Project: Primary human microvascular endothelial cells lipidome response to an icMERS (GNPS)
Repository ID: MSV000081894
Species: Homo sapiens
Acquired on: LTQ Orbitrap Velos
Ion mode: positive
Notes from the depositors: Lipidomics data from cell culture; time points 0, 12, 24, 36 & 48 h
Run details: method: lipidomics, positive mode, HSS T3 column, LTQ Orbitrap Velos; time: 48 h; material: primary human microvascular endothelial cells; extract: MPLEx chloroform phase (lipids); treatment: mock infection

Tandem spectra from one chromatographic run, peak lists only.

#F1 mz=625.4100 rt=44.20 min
strong (>30%): 339.2971 517.3344 533.3193 569.3664 607.4562
medium (5-30%): 251.0977 341.1646 411.2874 503.4544 515.3243 568.4735 608.3465
weak (<5%): 269.3126 513.3624

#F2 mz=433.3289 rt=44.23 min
strong (>30%): 127.1059 141.1109 149.0031 275.1109 289.0987
medium (5-30%): 195.0839 293.1594 307.1868 415.4221
weak (<5%): 167.0837 177.1347 287.7372 375.3643 377.4315

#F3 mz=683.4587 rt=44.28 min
strong (>30%): 370.4002 625.5902 665.6418 666.6009
medium (5-30%): 371.3100 442.2924 477.5001 571.5594 609.5559 623.5375 624.4464 627.4485 647.6530 675.1781

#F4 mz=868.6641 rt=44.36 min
strong (>30%): 227.1371 255.2197
medium (5-30%): 850.5862 851.6999
weak (<5%): 283.1774 299.2726 359.2263 387.2953 683.5893 834.5957 868.6526

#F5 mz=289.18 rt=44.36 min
strong (>30%): 106.0856 289.1791
medium (5-30%): 107.0885 113.9193 126.8770 138.0060 139.9150 140.8934 147.1713 182.8782 213.0693 228.2039 233.1103 253.1062

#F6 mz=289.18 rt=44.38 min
strong (>30%): 107.0293 205.2349 229.1729 247.1241 271.2880 272.2285
medium (5-30%): 151.1920 163.1135 177.1696 179.1915 227.2647 233.2702 261.2638 273.1891

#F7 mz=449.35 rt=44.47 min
strong (>30%): 85.0914 99.0814 141.1132 142.1537 289.1082 290.1863 291.1415 308.2045 309.1948 431.3876
medium (5-30%): 100.0964 143.1262 307.1900 391.3470

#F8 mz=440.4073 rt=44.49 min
strong (>30%): 340.3198 440.4084
medium (5-30%): 283.2624 300.2886
weak (<5%): 123.1165 384.3464

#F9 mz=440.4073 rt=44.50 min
strong (>30%): 340.3260 440.4024
medium (5-30%): 283.2386 300.2922 384.3776
weak (<5%): 422.3853 423.3406

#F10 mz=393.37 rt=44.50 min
strong (>30%): 95.0849 109.1006 123.1163 137.1320 151.1476 183.1373 375.3603 393.3704
medium (5-30%): 97.1005 111.1163 165.1267 165.1631 179.1788 207.1736

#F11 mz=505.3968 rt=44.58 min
strong (>30%): 487.4992
medium (5-30%): 151.1414 447.4086 448.4114 449.5169 469.4926 475.3946 488.3925
weak (<5%): 291.3648 351.3752 393.4594 401.2888 428.4577 445.4238

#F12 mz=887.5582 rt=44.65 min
strong (>30%): 627.4947
medium (5-30%): 283.0114 341.3409 605.5408 702.6650
weak (<5%): 255.2359 269.2115 343.2650 361.3075 469.3391 628.4438 857.8480 869.6836 870.4207

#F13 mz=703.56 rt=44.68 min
strong (>30%): 184.0110
medium (5-30%): 185.0562 186.0262 685.5743
weak (<5%): 647.5078

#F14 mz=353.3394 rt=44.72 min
strong (>30%): 95.0847 97.1004 109.1006 111.1165 123.1164 163.1484 285.2780 297.1490 335.3291
medium (5-30%): 99.0799 125.1315 135.1167 151.1479 191.1778

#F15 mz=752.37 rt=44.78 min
strong (>30%): 184.0343 734.6716
medium (5-30%): 364.2684 392.4591 611.5579 632.6082 647.5986 649.5095 678.1703 692.6548 693.6160 694.7271 732.6465 735.6161

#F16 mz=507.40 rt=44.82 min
strong (>30%): 489.4683
medium (5-30%): 448.3680 451.2460 461.4800 471.4685 490.5183
weak (<5%): 151.0899 183.1607 253.1613 328.3962 419.4526 433.4904 447.3863 449.4157

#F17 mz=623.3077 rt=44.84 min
strong (>30%): 567.3465 606.1998
medium (5-30%): 227.1963 267.2301 322.0492 511.3540 604.9179
weak (<5%): 228.1925 309.3114 371.0916 577.6224 614.9913

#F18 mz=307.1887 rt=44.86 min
strong (>30%): 149.0228
medium (5-30%): 251.0459
weak (<5%): 123.1163

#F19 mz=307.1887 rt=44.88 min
strong (>30%): 149.0223 167.0376
medium (5-30%): 71.0685 99.1335 141.1182 251.0398 289.1365
weak (<5%): 56.9372

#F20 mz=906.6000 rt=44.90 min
strong (>30%): 647.5860
medium (5-30%): 282.9852 284.3494 287.0091 625.5778 888.8439 889.5151
weak (<5%): 429.2142 577.7107 721.7980 747.7720 819.6849 847.7262 871.7419

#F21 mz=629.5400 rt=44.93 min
strong (>30%): 341.3115
medium (5-30%): 271.2350 314.3164 315.3568 342.3495 343.3643 345.2919 517.4085 611.5648
weak (<5%): 289.3599 518.4183 571.4713 573.4213 612.6183

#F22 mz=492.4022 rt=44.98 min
strong (>30%): 448.3678
medium (5-30%): 437.3356 475.4996
weak (<5%): 474.8625 476.5131

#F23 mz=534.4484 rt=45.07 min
strong (>30%): 516.5279 517.4653
medium (5-30%): 422.4877 447.4449 474.5717 476.4679 478.3316 479.4308 488.5880 498.5475 499.4318 502.5872
weak (<5%): 423.1219 490.5607

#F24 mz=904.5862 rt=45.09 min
strong (>30%): 284.3470 645.6115 817.5347 886.7454 887.8231
medium (5-30%): 283.2394 456.4874 607.5750 620.5022 644.9103 846.5890 870.7101 874.6836 897.7241

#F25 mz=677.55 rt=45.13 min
strong (>30%): 184.0727
medium (5-30%): 185.0761 186.0769

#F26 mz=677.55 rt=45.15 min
strong (>30%): 184.0562 185.0512
medium (5-30%): 186.0556 621.3447 659.6057
weak (<5%): 555.3527

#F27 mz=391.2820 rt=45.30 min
strong (>30%): 149.0389 279.1433
medium (5-30%): 113.0969 167.0415 261.0482 335.3918 373.3963
weak (<5%): 124.1166 205.2595 333.3934

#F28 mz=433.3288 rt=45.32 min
strong (>30%): 127.1313 141.1511 149.0244 275.1266 289.1504
medium (5-30%): 99.0828 293.1629 307.2294 415.4301
weak (<5%): 137.1334 349.3887 375.3854 377.4071 416.4547

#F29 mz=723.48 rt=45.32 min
strong (>30%): 540.4727
medium (5-30%): 146.9812 184.0727 664.4645
weak (<5%): 500.4799 518.4905

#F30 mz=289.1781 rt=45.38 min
strong (>30%): 106.0854 149.1308 163.1476 289.1794
medium (5-30%): 102.8771 113.0209 259.1419

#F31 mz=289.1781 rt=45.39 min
strong (>30%): 107.1273 205.2433 271.2376
medium (5-30%): 106.1004 109.0956 121.1216 124.9900 135.1238 165.1793 191.2201 229.2276 261.1819 272.2442 273.2325

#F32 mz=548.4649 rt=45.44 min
strong (>30%): 493.2646 530.4860
medium (5-30%): 437.1660 531.4589
weak (<5%): 348.2955 488.5565 490.5377 502.4072 503.3552 513.5220

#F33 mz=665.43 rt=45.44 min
strong (>30%): 340.3557 541.4750 647.4190
medium (5-30%): 146.9810 227.1994 326.3405 497.2357 535.2968 540.4733 551.3171 553.3005 591.3568 607.3870
weak (<5%): 609.3885

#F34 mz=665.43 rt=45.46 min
strong (>30%): 340.3460 609.3207 647.4631
medium (5-30%): 326.3393 541.5323 591.3785

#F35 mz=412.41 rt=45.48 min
strong (>30%): 377.3226 394.4092
medium (5-30%): 123.1305 167.0588 352.4217 366.4224 370.3192 395.3548
weak (<5%): 97.1044 356.3530 359.4284 368.3911 382.4431

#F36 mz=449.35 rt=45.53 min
strong (>30%): 141.1206 142.1419 289.1234 290.1515 291.1498 431.3591
medium (5-30%): 99.0890 100.0407 307.2122 308.2045 309.1696 391.3357
weak (<5%): 149.1081 151.1633

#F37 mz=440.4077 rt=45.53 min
strong (>30%): 340.3197 440.4083
medium (5-30%): 283.2623 300.2886
weak (<5%): 123.1164 384.3461

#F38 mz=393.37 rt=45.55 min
strong (>30%): 95.0849 97.1006 109.1007 111.1164 123.1164 137.1321 151.1476 165.1633 179.1789 183.1374 375.3607 393.3723
medium (5-30%): 113.0593 165.1268

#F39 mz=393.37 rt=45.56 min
strong (>30%): 375.3976
medium (5-30%): 165.1550 239.2033 249.2589 253.2353 267.2351 281.1968 295.2849 309.3150 323.3251 337.3054 347.4097 357.3646 376.3011

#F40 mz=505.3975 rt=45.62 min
strong (>30%): 487.4362
medium (5-30%): 447.3471 449.4632 488.8614
weak (<5%): 149.0811 169.1858 279.1600 373.4524 379.4049 407.3465 408.3440 417.2783 463.3348 469.5264

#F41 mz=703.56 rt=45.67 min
strong (>30%): 184.0069 185.0241
medium (5-30%): 186.0168 685.6280

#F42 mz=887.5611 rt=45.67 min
strong (>30%): 283.0177
medium (5-30%): 184.0726 227.2002 255.2297 269.2271 283.2623 341.3040 343.2621 605.5473 627.5295
weak (<5%): 95.0848 265.2508 285.0219 672.9271

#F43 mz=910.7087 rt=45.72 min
strong (>30%): 650.5744 651.5912
medium (5-30%): 282.9813 284.0345 628.6537 629.5925 649.6454
weak (<5%): 341.4015 627.4509 648.8865 668.6118 669.6855 893.1133 893.7997

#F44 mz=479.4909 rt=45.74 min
strong (>30%): 140.1045 433.4177
medium (5-30%): 405.4959 423.2779 434.3291 461.4884 462.3882
weak (<5%): 417.4202 419.4450 443.4939

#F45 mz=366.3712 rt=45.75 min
strong (>30%): 366.3752
medium (5-30%): 95.0849 97.1006 100.0752 109.1008 111.1163 114.0909 121.1007 123.1164 128.1066 135.1165 149.1320 331.3348 349.3453

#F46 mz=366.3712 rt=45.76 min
strong (>30%): 331.3708 349.3593
medium (5-30%): 212.1863 226.2882 240.2579 254.2638 268.1881 296.3481 310.3113 348.4081
weak (<5%): 111.1026 142.1293 184.1237 311.2022

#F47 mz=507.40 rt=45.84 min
strong (>30%): 489.4680
medium (5-30%): 329.4010 451.2381 460.4776 461.4549 471.4087 490.4995
weak (<5%): 123.0971 328.3144 419.4241 447.4107 448.3145 449.4258 488.5798

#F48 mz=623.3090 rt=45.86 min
strong (>30%): 267.2524 567.3535 606.1168
medium (5-30%): 322.0628 604.5556
weak (<5%): 511.3870 563.6207 565.5624 566.6138 577.4490 587.6725 588.6177 606.8416 615.1458

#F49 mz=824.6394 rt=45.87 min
strong (>30%): 227.1998 255.2310
medium (5-30%): 184.0728
weak (<5%): 199.1688 283.2623

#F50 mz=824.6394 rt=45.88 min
strong (>30%): 227.1766 255.2056
medium (5-30%): 183.9895 283.3024 639.6592 806.5819 807.6128
weak (<5%): 199.1982 299.1943 311.3477 359.2799 387.3306 790.5823 824.6277

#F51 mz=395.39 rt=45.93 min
strong (>30%): 359.3428 377.3356
medium (5-30%): 97.0681 109.1354 111.0451 123.1583 125.0819 149.1326 151.0855 167.0634 191.2382 233.2152 339.3649 378.2860

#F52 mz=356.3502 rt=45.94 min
strong (>30%): 326.3405 338.3409
medium (5-30%): 97.1004 100.0750 286.0084 294.3145 296.3297 300.3237 310.3100 314.3427 321.3143 328.3199
weak (<5%): 95.0850 308.3278

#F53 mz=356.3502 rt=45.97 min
strong (>30%): 338.3523 339.3072
medium (5-30%): 310.3710 326.3233

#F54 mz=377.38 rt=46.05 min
strong (>30%): 167.1262 359.3434
medium (5-30%): 95.0702 97.0912 123.1390 125.0752 137.1224 149.1194 151.1640 177.1788 191.1534 205.2185 233.2731 319.3476

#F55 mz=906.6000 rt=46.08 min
strong (>30%): 647.6260
medium (5-30%): 283.0208 284.3148 286.9944 340.7913 355.4115 625.5936 651.5919 665.7153 746.6796 847.6273 848.8983 888.6678 889.7059

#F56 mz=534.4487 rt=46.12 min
strong (>30%): 516.4590 517.4445
medium (5-30%): 227.2353 447.2464 474.3756 476.4824 478.6768 479.4303 498.4649
weak (<5%): 422.3268 434.5038 490.4510 493.5970 502.4420

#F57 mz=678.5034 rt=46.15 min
strong (>30%): 184.0151
medium (5-30%): 185.0029 340.3441
weak (<5%): 623.3055

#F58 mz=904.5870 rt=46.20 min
strong (>30%): 886.5962 887.6548
medium (5-30%): 309.3696 524.2385 611.7173 644.6542 733.3818 745.5776 817.6594 828.7778 846.7002 847.6773 869.8099 870.8087

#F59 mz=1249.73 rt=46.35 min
strong (>30%): 884.7319 885.7474 1046.7892
medium (5-30%): 1047.7893

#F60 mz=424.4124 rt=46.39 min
strong (>30%): 154.0626 326.3398 406.4225 407.4152
medium (5-30%): 253.2417 284.3151 312.3705 350.3750 366.4124 368.2899 369.1406 388.3423 389.4533 394.3751

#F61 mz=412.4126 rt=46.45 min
strong (>30%): 377.3877 395.3925
medium (5-30%): 123.1111 167.1364 366.4033 370.4256 382.4241
weak (<5%): 125.1197 146.0747 268.3127 301.1929 326.3420 378.0813 393.3473

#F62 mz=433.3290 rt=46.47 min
strong (>30%): 85.0929 127.0522 141.1398 149.0036 275.0885 289.0968 415.3735
medium (5-30%): 99.0906 123.1021 293.1197 307.1510 375.3938 377.2527 416.2487

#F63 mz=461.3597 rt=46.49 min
strong (>30%): 141.1726 155.0486 289.1594 307.1588 321.1601 443.4301
medium (5-30%): 99.1083 120.9673 149.0149 166.9841 191.0984 209.0651 303.2616 405.4214

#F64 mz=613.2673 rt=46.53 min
strong (>30%): 596.0920
medium (5-30%): 239.1886 339.9316 557.3688 594.6970
weak (<5%): 327.3837

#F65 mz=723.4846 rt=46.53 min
strong (>30%): 540.4727 664.4645
medium (5-30%): 146.9812 184.0727
weak (<5%): 500.4800 518.4918

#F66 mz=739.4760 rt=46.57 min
strong (>30%): 184.0535 680.5331 721.6332
medium (5-30%): 185.0747 364.2442 375.1835 376.3082 503.3792 527.4845 598.6781 603.6355 627.5569 679.5519 683.5114

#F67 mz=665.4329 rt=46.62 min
strong (>30%): 535.2950 541.4753 553.3004 591.3575 647.4197
medium (5-30%): 146.9813 227.2014 479.2315 495.2672 497.2363 540.4731 551.3267 609.3649 665.4237

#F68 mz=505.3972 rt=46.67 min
strong (>30%): 487.4778
medium (5-30%): 403.3542 447.4613 448.8272 449.5073 460.3714 486.7873 488.5100 497.1040
weak (<5%): 293.3203 319.3174 459.3827 461.4190 469.4851

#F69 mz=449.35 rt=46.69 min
strong (>30%): 141.1145 142.1610 289.0197 290.1603 291.1634 308.2265 309.2392 431.3936
medium (5-30%): 86.1168 123.0679 149.0194 307.2783 391.4043 413.4883

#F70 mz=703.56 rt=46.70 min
strong (>30%): 184.0688
medium (5-30%): 185.0552 186.0362 685.5823

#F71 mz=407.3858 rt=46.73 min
strong (>30%): 95.0849 109.1007 113.0592 123.0800 123.1163 127.0749 137.0957 137.1320 151.1475 155.1062 165.1632 407.3866
medium (5-30%): 97.1005 151.1111

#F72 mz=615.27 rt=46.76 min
strong (>30%): 598.1323
medium (5-30%): 239.2168 240.1676 241.2502 341.1789 342.0784 559.3372 596.7906
weak (<5%): 333.3678 339.9200 502.3903 557.4768

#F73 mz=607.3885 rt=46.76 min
strong (>30%): 495.2634
medium (5-30%): 439.2012 551.3265

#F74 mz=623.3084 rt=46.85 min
strong (>30%): 267.2174 567.2590 606.1529
medium (5-30%): 321.9822 511.2587 604.4858
weak (<5%): 249.2626 371.0790 565.4463

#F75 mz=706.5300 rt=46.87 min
strong (>30%): 184.0726
medium (5-30%): 185.0761 186.0769
weak (<5%): 124.9991

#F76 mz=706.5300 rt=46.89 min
strong (>30%): 184.0453
medium (5-30%): 185.0741 186.0314
weak (<5%): 688.6547

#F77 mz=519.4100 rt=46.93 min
strong (>30%): 463.3091 501.5468
medium (5-30%): 151.1146 483.5707
weak (<5%): 109.1006 137.1267 193.2153 363.3831 377.3197 407.3763 459.4813 461.3661 473.4841 502.5260

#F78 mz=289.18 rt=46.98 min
strong (>30%): 177.1956 191.1648 271.1665
medium (5-30%): 135.0623 163.2121 175.1779 187.2147 215.2326 231.1667 233.2362 243.1781 245.0531 272.0932 273.0245

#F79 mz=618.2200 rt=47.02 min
strong (>30%): 599.6581 600.5713
medium (5-30%): 341.3893 506.4300 525.4972 543.6277 559.5541 560.4258 561.2975 562.3663 572.6097 573.5786 582.7997 601.4110

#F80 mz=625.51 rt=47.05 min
strong (>30%): 339.2983
medium (5-30%): 269.2393 569.3063 608.0430
weak (<5%): 203.1764 267.2763 339.9551 343.2459 606.9875

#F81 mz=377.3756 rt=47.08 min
strong (>30%): 377.3783
medium (5-30%): 95.0850 97.1006 107.0850 109.1008 111.1163 121.1007 123.1164 125.0956 137.1322 149.1320 167.1427 191.1790 359.3674

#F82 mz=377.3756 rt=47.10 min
strong (>30%): 167.1222 191.2099 359.3716
medium (5-30%): 85.0798 97.1164 109.1217 121.1621 125.1484 137.1270 151.1315 177.1816 179.1364 233.2367 319.3217

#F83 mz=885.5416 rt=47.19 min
strong (>30%): 625.5353
medium (5-30%): 867.6691
weak (<5%): 282.9948 339.3748 343.3506 603.5137

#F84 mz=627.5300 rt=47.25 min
strong (>30%): 341.3593
medium (5-30%): 269.2098 339.3111 340.3914
weak (<5%): 203.1716 314.3494 343.2391 395.3442 571.4611 609.5677

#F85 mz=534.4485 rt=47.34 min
strong (>30%): 516.4791
medium (5-30%): 423.3717 434.3981 447.3315 476.5116 479.3488 488.4814 498.5649 499.4677 517.5059
weak (<5%): 474.5067 492.6509 502.5213 506.5806

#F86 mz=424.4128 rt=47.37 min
strong (>30%): 406.3902 407.3875
medium (5-30%): 326.3245 338.4200 340.3272 364.4009 365.4508 366.3528 368.2276 369.1368 378.4374 379.4344 396.3994
weak (<5%): 392.4292

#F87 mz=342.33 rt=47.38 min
strong (>30%): 282.3143

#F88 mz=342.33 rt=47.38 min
strong (>30%): 282.3137

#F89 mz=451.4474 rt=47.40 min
strong (>30%): 433.4598
medium (5-30%): 99.1225 109.1026 111.1267 123.1003 125.1088 137.1363 139.0905 151.1441 165.1897 179.1775 193.1934 415.4782 434.4319

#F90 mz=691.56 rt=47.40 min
strong (>30%): 184.0728
medium (5-30%): 185.0763 186.0770

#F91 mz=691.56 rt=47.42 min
strong (>30%): 184.0498 185.0424
medium (5-30%): 186.0231 673.5952
weak (<5%): 352.3321 569.5361 635.4177 674.6315
